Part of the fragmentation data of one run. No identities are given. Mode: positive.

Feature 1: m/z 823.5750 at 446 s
137.135 7
162.015 6
184.074 7
186.915 6
189.111 6
226.957 11
284.893 5
337.082 6
363.214 5
381.297 6
383.206 8
388.806 7
399.298 5
400.887 6
415.246 5
427.721 8
483.391 8
509.401 6
537.258 5
541.364 5
610.845 5
616.830 6
620.364 6
663.877 8
685.891 6
687.391 6
691.768 6
705.623 7
752.955 7
819.492 12
819.531 18
820.046 8
820.508 30
821.537 21
821.994 6
823.582 100

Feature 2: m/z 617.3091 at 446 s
101.064 12
163.072 11
165.124 10
179.067 22
180.986 11
186.918 12
207.017 9
261.148 13
267.230 10
280.827 14
315.100 15
317.153 15
317.656 10
331.092 13
334.204 11
337.108 18
351.168 12
383.007 11
392.031 9
470.285 10
481.365 12
496.343 12
518.947 10
530.873 13
545.855 11
561.238 14
569.402 12
586.848 9
599.461 17
611.584 14
612.924 11
613.417 54
613.923 66
614.431 47
615.432 35
617.307 100

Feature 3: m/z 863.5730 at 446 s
119.009 8
124.998 8
128.957 7
158.963 6
159.136 8
175.008 6
204.048 9
216.917 7
226.946 14
256.865 9
259.836 9
266.900 6
273.986 6
297.092 6
322.203 6
323.258 6
350.833 6
401.312 9
462.252 6
467.359 6
501.123 6
549.391 6
622.867 9
691.406 9
701.473 11
739.871 6
764.512 8
819.659 7
851.200 9
853.209 6
860.493 11
861.438 7
861.527 55
861.604 8
862.030 12
863.561 100

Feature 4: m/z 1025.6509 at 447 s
87.044 4
124.935 5
125.096 5
188.930 4
200.947 4
219.113 7
243.118 4
244.886 5
285.100 4
336.913 4
371.243 5
407.785 4
417.257 5
452.806 4
489.372 6
501.062 6
536.366 4
597.353 4
672.988 5
702.832 4
729.912 4
785.480 5
789.186 5
812.253 5
831.279 4
913.682 4
916.586 4
928.506 5
945.477 4
953.579 4
979.677 6
980.646 5
1019.061 5
1021.720 6
1023.614 5
1025.661 100

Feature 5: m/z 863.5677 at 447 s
197.089 4
197.128 5
199.131 5
242.919 4
244.831 5
245.116 5
322.131 5
345.247 5
353.233 7
390.830 5
397.053 5
428.852 6
478.773 4
506.272 6
529.282 4
533.385 5
555.340 5
560.304 5
570.335 5
587.462 5
630.044 4
634.992 6
701.347 6
707.450 5
747.475 5
814.827 5
817.554 10
817.602 5
818.564 12
821.512 5
859.003 6
859.584 8
860.502 8
861.501 20
861.568 9
863.574 100

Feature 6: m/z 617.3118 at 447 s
82.947 14
101.070 17
168.072 17
171.058 16
206.959 14
221.118 14
259.034 15
275.708 14
287.180 17
291.157 14
295.186 21
332.147 15
337.095 42
339.110 18
345.741 15
352.920 21
359.021 19
401.291 15
417.015 18
417.252 15
496.314 15
498.291 18
543.218 17
553.318 21
553.824 15
561.239 18
562.290 15
602.488 21
612.915 19
613.417 86
613.918 100
614.204 19
614.419 49
615.394 68
615.442 44
615.582 16

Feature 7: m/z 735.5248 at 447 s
133.086 4
158.961 4
176.150 2
202.799 2
218.918 2
234.906 2
278.924 3
303.130 2
307.183 3
333.222 2
337.103 7
345.958 2
380.952 3
421.237 5
441.092 3
452.277 2
463.240 3
503.312 3
504.275 3
511.346 3
527.760 3
569.318 3
594.142 2
651.814 2
662.575 3
709.803 2
713.509 3
729.424 2
729.466 2
729.968 4
731.533 4
732.450 7
732.572 3
733.517 2
733.966 4
735.521 100

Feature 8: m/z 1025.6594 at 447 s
87.043 6
146.188 3
158.131 5
223.104 3
275.125 2
292.200 3
314.197 3
352.897 4
362.926 3
375.067 2
420.978 4
426.151 3
430.927 3
500.872 3
505.120 3
510.474 3
594.704 3
603.398 3
716.446 3
741.183 3
795.661 3
807.005 3
881.521 3
903.493 4
905.598 3
919.779 4
930.991 3
936.255 3
946.479 3
979.645 5
980.446 3
980.675 4
1021.708 10
1023.677 3
1024.015 3
1025.664 100

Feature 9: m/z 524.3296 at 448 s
83.086 7
87.046 19
120.964 8
125.001 10
128.955 10
182.977 4
203.126 4
209.126 4
245.134 8
255.154 4
261.174 5
282.030 6
293.148 7
308.161 5
319.219 10
328.240 7
337.194 5
338.101 5
343.257 8
349.201 5
389.171 6
413.219 4
457.282 5
481.360 4
482.374 4
487.317 6
487.364 6
490.184 8
501.328 4
503.264 5
505.903 5
507.359 4
521.373 6
522.349 6
522.577 5
524.326 100

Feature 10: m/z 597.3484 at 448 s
81.031 7
117.088 8
128.948 5
135.124 5
139.079 5
143.107 5
157.105 6
164.924 6
165.078 5
175.129 8
180.996 6
199.003 5
224.064 5
226.944 7
233.177 5
234.183 8
244.162 6
279.161 5
280.844 5
317.168 5
453.420 5
462.281 6
480.377 6
484.779 5
513.353 7
531.321 5
559.349 5
565.345 5
565.799 7
578.509 9
594.389 5
595.034 5
595.390 11
595.450 6
595.672 5
597.353 100

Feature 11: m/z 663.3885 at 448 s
87.043 9
89.058 6
123.080 6
128.959 12
190.969 8
207.076 6
207.109 11
232.208 9
265.941 9
267.074 9
306.866 7
311.294 9
317.232 8
337.103 9
347.249 6
350.150 7
365.143 7
423.304 6
425.388 8
445.321 10
461.252 7
468.983 8
502.332 10
510.175 6
595.365 9
597.834 8
615.005 10
647.986 11
651.058 7
652.239 7
660.401 10
660.948 11
661.340 9
661.419 13
661.468 18
663.397 100

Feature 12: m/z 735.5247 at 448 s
81.031 3
165.094 2
200.954 2
223.134 2
226.948 4
228.128 3
230.224 3
256.979 3
269.132 2
269.197 3
337.100 3
422.764 3
489.331 3
499.179 2
556.478 2
559.289 2
570.507 3
574.328 2
574.458 3
574.491 2
578.402 2
622.839 2
635.829 2
669.240 2
694.389 2
699.330 3
703.549 3
707.910 2
723.643 3
728.334 2
728.512 2
729.961 2
731.428 5
732.444 15
733.545 3
735.525 100

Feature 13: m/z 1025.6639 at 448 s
142.968 3
174.944 3
203.095 5
222.887 4
227.120 3
318.831 4
329.247 3
343.240 3
352.931 4
356.240 4
364.777 3
412.908 3
481.208 3
524.358 4
545.260 3
557.884 3
567.089 3
582.887 3
587.500 3
691.439 4
707.801 3
734.844 3
775.306 3
817.520 3
842.807 3
863.585 3
930.678 3
939.619 3
953.595 6
978.842 3
979.638 9
980.674 4
1021.722 9
1022.689 3
1023.608 3
1025.658 100

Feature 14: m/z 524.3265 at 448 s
80.948 5
83.048 5
99.071 5
142.941 5
159.113 5
175.125 5
176.042 8
177.049 5
204.126 6
204.181 6
221.119 6
229.138 9
235.109 5
235.127 5
286.863 7
287.084 6
323.230 9
345.064 6
347.325 5
376.904 9
387.263 9
430.261 7
433.240 5
455.250 5
483.302 6
483.340 8
487.804 11
501.315 6
503.327 7
507.384 7
521.336 6
521.823 11
521.852 7
522.352 7
522.600 9
524.327 100

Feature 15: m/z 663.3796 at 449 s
92.996 26
135.005 25
141.145 26
184.217 30
203.063 26
204.924 28
217.106 49
226.963 34
255.082 30
322.893 50
337.090 32
338.099 27
340.248 29
349.180 25
383.279 38
401.077 27
409.764 24
445.308 34
462.910 32
502.451 30
521.327 25
531.306 29
533.372 33
586.805 29
619.401 33
623.301 47
626.894 33
642.440 25
644.434 26
658.188 33
660.368 36
660.455 27
660.934 29
661.336 29
661.437 100
661.490 60

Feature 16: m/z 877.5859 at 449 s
89.055 2
158.059 4
175.132 3
225.089 2
226.954 5
232.988 3
238.924 3
252.868 4
307.151 2
313.270 3
315.195 4
322.898 2
329.072 2
379.158 3
402.998 2
404.920 3
434.851 2
449.255 2
500.266 2
559.519 3
569.285 3
575.350 2
577.419 2
650.750 3
656.708 3
728.470 3
743.204 3
785.900 3
807.999 2
873.631 4
874.544 4
874.584 3
875.236 5
875.534 7
875.634 3
877.588 100

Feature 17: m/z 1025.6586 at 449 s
87.043 11
101.095 3
131.087 3
181.097 7
190.924 5
218.921 4
219.134 3
242.872 4
305.979 3
337.048 3
354.896 5
399.220 7
475.344 4
479.973 4
498.352 4
590.338 4
605.308 5
618.974 4
620.854 4
689.016 4
705.497 4
750.814 3
760.506 5
784.562 5
875.604 4
876.538 4
916.502 3
963.897 4
979.666 17
980.660 11
992.113 4
1006.820 5
1021.740 13
1022.740 5
1023.800 5
1025.665 100

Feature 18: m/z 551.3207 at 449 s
82.946 5
89.062 6
104.988 4
164.932 4
167.109 4
175.075 4
186.916 5
226.951 6
229.211 4
247.173 6
259.150 4
260.869 5
269.223 5
291.222 4
319.228 4
345.004 4
345.197 4
345.226 5
350.096 7
357.245 5
404.195 5
415.190 5
449.220 4
449.252 13
451.247 4
471.334 5
471.365 4
478.227 4
494.238 4
499.383 5
507.280 5
535.396 4
537.989 5
548.387 4
549.305 25
551.321 100

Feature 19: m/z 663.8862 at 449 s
95.084 27
119.087 37
128.952 23
160.122 28
175.129 24
195.102 26
227.160 23
277.153 23
317.027 27
337.104 71
344.164 25
357.153 37
357.249 27
358.271 23
375.187 27
408.224 27
419.264 24
449.686 25
460.216 25
512.412 29
524.962 26
547.362 41
553.305 23
574.871 32
576.857 23
591.190 23
594.343 27
597.000 23
597.360 26
598.336 32
602.844 26
647.612 33
657.908 24
660.495 42
660.923 27
661.448 100

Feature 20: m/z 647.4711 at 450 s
132.987 2
158.158 3
227.266 2
256.259 3
259.173 2
269.160 2
305.162 2
324.957 2
333.200 2
337.052 4
337.104 49
338.098 4
350.952 2
359.235 3
361.197 2
362.925 3
368.834 2
406.115 3
408.326 2
415.266 2
418.836 2
462.809 2
470.260 2
577.397 3
612.396 4
612.429 3
612.912 3
619.343 2
641.408 4
641.446 3
641.908 2
645.394 3
645.430 2
645.472 2
647.469 100

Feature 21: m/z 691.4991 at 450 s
87.043 12
97.102 6
109.100 5
125.002 10
141.091 5
188.915 5
188.934 9
226.957 15
251.160 6
314.129 5
323.086 11
342.783 5
348.980 6
352.904 10
395.199 7
417.226 5
430.919 10
455.166 9
476.335 7
488.165 5
489.342 5
531.822 5
534.306 5
552.376 5
561.396 5
615.411 6
619.876 7
671.433 5
677.943 7
682.953 7
683.434 8
685.934 11
688.428 6
688.514 10
689.448 9
691.494 100

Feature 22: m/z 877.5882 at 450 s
110.089 8
135.003 10
148.081 7
200.949 8
226.886 7
300.256 7
314.889 6
337.094 10
354.238 9
383.272 8
414.383 7
420.886 6
448.350 8
481.007 8
505.271 9
535.400 14
550.900 8
561.531 14
590.230 10
609.322 11
611.128 8
649.385 7
659.302 9
679.255 7
699.113 6
772.951 7
824.393 8
829.594 7
863.572 7
864.576 9
873.552 9
873.576 12
874.154 10
875.430 8
875.583 8
877.588 100

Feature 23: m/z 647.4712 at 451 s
141.163 4
161.138 5
209.111 3
226.949 3
250.107 2
254.148 3
262.205 3
269.119 3
292.240 2
301.219 3
337.060 6
337.103 74
338.103 10
347.877 2
377.259 2
429.653 3
445.324 2
455.138 3
458.801 2
533.375 2
560.852 4
580.441 3
611.401 3
626.142 3
628.430 3
638.921 3
641.395 7
641.915 3
642.395 3
645.405 4
645.440 4
647.469 100

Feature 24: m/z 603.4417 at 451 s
86.101 2
99.076 2
124.996 2
157.102 2
164.925 3
186.897 2
190.122 2
215.149 3
216.921 2
220.192 2
244.170 2
251.093 2
293.141 2
365.132 2
489.330 2
497.222 2
503.305 2
505.294 3
507.437 2
527.296 2
539.290 2
564.357 2
567.333 2
567.392 2
568.874 2
577.391 3
597.375 7
597.864 3
598.889 2
600.369 5
600.494 2
601.313 3
601.374 2
601.417 5
601.694 2
603.443 100

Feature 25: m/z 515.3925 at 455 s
89.062 5
128.952 1
158.963 1
161.116 2
164.927 1
201.103 1
203.071 1
221.112 1
226.956 2
251.160 1
254.887 1
257.264 3
264.923 2
277.178 1
283.258 2
298.991 2
337.098 2
409.277 2
410.504 2
427.280 2
432.844 2
446.844 2
463.223 1
466.128 1
471.275 1
478.358 1
480.126 1
487.328 1
489.358 2
509.823 2
512.317 1
512.340 2
512.513 1
513.310 2
513.363 13
515.388 100

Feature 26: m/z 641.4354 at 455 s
81.029 2
145.103 2
147.048 3
156.987 3
162.999 3
169.021 3
282.289 3
337.105 8
424.326 3
436.938 2
474.267 6
512.384 3
593.992 3
606.383 3
630.972 3
632.379 3
632.499 5
637.127 3
638.364 5
638.437 6
638.938 2
639.319 3
639.435 7
641.438 100

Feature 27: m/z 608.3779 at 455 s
81.071 6
244.164 6
273.184 6
288.150 6
295.196 5
323.090 7
336.923 10
337.104 17
338.101 6
367.108 6
386.214 6
445.317 9
455.818 6
473.296 6
489.340 11
490.330 7
533.307 7
546.512 5
569.713 6
575.349 6
575.829 13
575.852 15
597.373 11
597.887 14
605.326 10
605.410 10
605.453 14
605.910 11
606.332 8
606.391 10
606.667 6
608.371 100

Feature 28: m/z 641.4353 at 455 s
89.058 3
90.976 2
117.090 5
200.948 2
215.144 3
226.948 2
244.170 2
254.907 3
264.925 2
325.196 2
331.227 3
337.080 2
337.105 1
376.199 1
391.296 2
401.297 1
470.457 2
474.244 2
588.342 2
597.864 2
603.402 2
607.456 1
621.431 2
630.439 2
637.446 1
639.353 2
639.463 4
639.575 1
639.721 2
641.435 100

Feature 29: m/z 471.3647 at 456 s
125.095 2
129.987 3
173.132 4
211.143 3
219.138 4
223.069 2
228.020 1
239.188 1
260.230 2
270.977 4
281.132 2
308.109 1
309.191 2
336.861 2
336.950 3
337.100 2
352.289 2
371.217 2
393.315 1
411.159 2
425.342 1
450.308 2
451.305 2
453.351 4
454.339 4
466.850 2
468.397 2
468.460 2
469.318 4
469.346 4
471.365 100

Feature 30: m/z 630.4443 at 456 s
117.090 100
118.086 22
135.100 25
164.927 20
175.134 51
177.112 17
186.123 72
199.089 21
215.153 29
233.182 20
291.223 21
302.200 20
323.088 27
349.181 25
356.888 35
371.232 24
389.246 35
428.318 17
500.385 21
520.294 17
558.772 20
560.338 19
578.385 27
597.347 67
597.852 93
598.346 39
603.414 25
619.260 24
619.395 62
619.891 47
621.401 34
627.411 26
627.441 28
628.428 24

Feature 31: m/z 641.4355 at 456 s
81.030 2
85.097 2
90.977 2
175.133 2
186.127 2
187.127 1
215.144 2
217.933 1
226.947 2
231.089 2
234.180 2
274.121 1
283.261 1
313.196 1
322.882 2
337.107 2
361.195 1
419.276 1
451.005 2
458.856 1
528.008 1
535.334 2
564.348 1
569.561 1
631.810 1
638.325 1
639.381 2
639.429 2
641.437 100

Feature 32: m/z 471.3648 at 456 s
135.114 3
171.101 2
174.065 2
188.044 2
200.950 2
204.917 3
268.959 2
285.187 3
307.283 3
325.261 3
329.246 2
337.108 2
337.843 2
345.237 2
345.881 3
385.862 2
391.177 3
412.872 2
429.286 2
433.334 3
439.259 2
461.684 2
468.477 2
469.279 3
469.329 9
471.367 100

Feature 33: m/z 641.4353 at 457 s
117.093 4
157.122 1
175.135 1
181.046 1
186.121 2
215.143 1
216.148 1
244.163 1
265.171 1
283.263 1
302.211 1
303.203 1
325.197 1
337.107 2
375.069 1
437.189 1
447.288 1
578.073 1
604.578 1
610.441 1
630.443 2
630.959 1
638.367 1
638.957 3
638.992 2
639.426 2
639.455 2
641.437 100

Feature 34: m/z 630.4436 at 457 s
81.031 60
101.098 42
117.090 98
175.131 44
186.124 100
215.134 41
226.948 40
233.170 62
244.163 55
291.218 27
294.212 34
305.146 35
323.078 33
337.105 33
367.112 28
375.193 30
427.305 38
471.317 33
505.323 40
533.358 29
543.213 36
549.094 26
577.409 42
597.349 91
597.421 29
597.854 88
598.356 37
598.437 28
603.415 32
619.403 65
619.893 88
622.430 35
627.370 33

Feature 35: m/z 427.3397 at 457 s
80.949 3
97.100 3
118.970 3
119.090 3
123.083 2
123.121 3
127.071 3
137.133 3
149.128 2
159.120 4
165.056 4
174.053 3
175.150 4
176.114 3
186.916 4
226.949 3
243.160 2
253.186 2
266.890 2
269.189 3
327.045 3
335.181 5
342.403 2
380.817 2
405.316 4
409.332 2
411.376 2
425.274 3
427.339 100

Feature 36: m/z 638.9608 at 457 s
117.090 100
157.122 72
175.133 89
186.126 43
186.913 47
215.145 43
244.162 57
273.180 43
311.291 53
324.251 47
325.196 57
337.096 72
430.895 41
482.292 47
487.367 53
563.375 43
621.421 71
630.960 57
631.439 49
635.445 56
637.444 44

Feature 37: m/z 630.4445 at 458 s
81.030 28
117.090 100
150.133 13
158.961 13
175.130 31
186.127 38
193.138 13
212.147 11
215.144 33
244.166 16
323.092 13
331.211 14
389.261 25
427.302 11
445.312 13
446.335 19
447.293 12
504.342 11
505.329 12
534.355 18
563.364 16
563.397 25
564.392 11
573.644 11
577.389 18
587.239 16
597.349 19
597.848 34
598.352 21
621.431 25
622.420 12
626.427 11
627.373 14
627.425 26

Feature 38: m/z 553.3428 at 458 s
87.043 36
117.082 23
118.912 33
124.085 30
129.930 22
133.088 23
139.074 21
161.113 29
226.951 48
242.284 39
251.121 23
258.155 28
261.172 25
285.736 36
287.182 27
312.851 24
405.766 39
419.392 26
452.253 36
472.258 24
483.317 33
487.380 55
496.265 24
517.312 40
530.352 56
530.846 21
533.383 38
550.298 40
550.501 26
550.631 89
551.051 22
551.305 100
551.341 65
551.385 64

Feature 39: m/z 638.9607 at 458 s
101.073 25
117.094 69
119.083 20
133.082 19
175.130 29
186.121 100
215.144 20
219.090 19
228.107 20
244.145 21
261.182 22
264.915 24
275.178 21
293.206 20
331.177 23
337.122 24
362.848 23
365.145 18
398.773 18
417.086 20
575.329 18
575.352 21
605.366 22
621.414 36
623.101 22
630.936 30
638.970 35

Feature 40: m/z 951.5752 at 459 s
87.042 1
123.040 1
151.036 1
165.128 1
177.004 1
229.208 1
254.891 2
305.163 1
307.199 2
327.208 1
371.241 1
395.930 1
445.304 2
481.319 1
489.344 2
533.362 2
534.371 2
547.258 2
577.395 1
641.891 2
677.345 1
680.328 1
707.924 1
813.935 1
819.557 1
885.655 1
914.519 1
921.603 1
923.565 1
935.132 2
947.225 1
947.625 1
948.613 1
948.650 1
949.652 2
951.577 100

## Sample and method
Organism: Homo sapiens
Instrument: maXis
Material: feces
Title: Danone fermentation study
Repository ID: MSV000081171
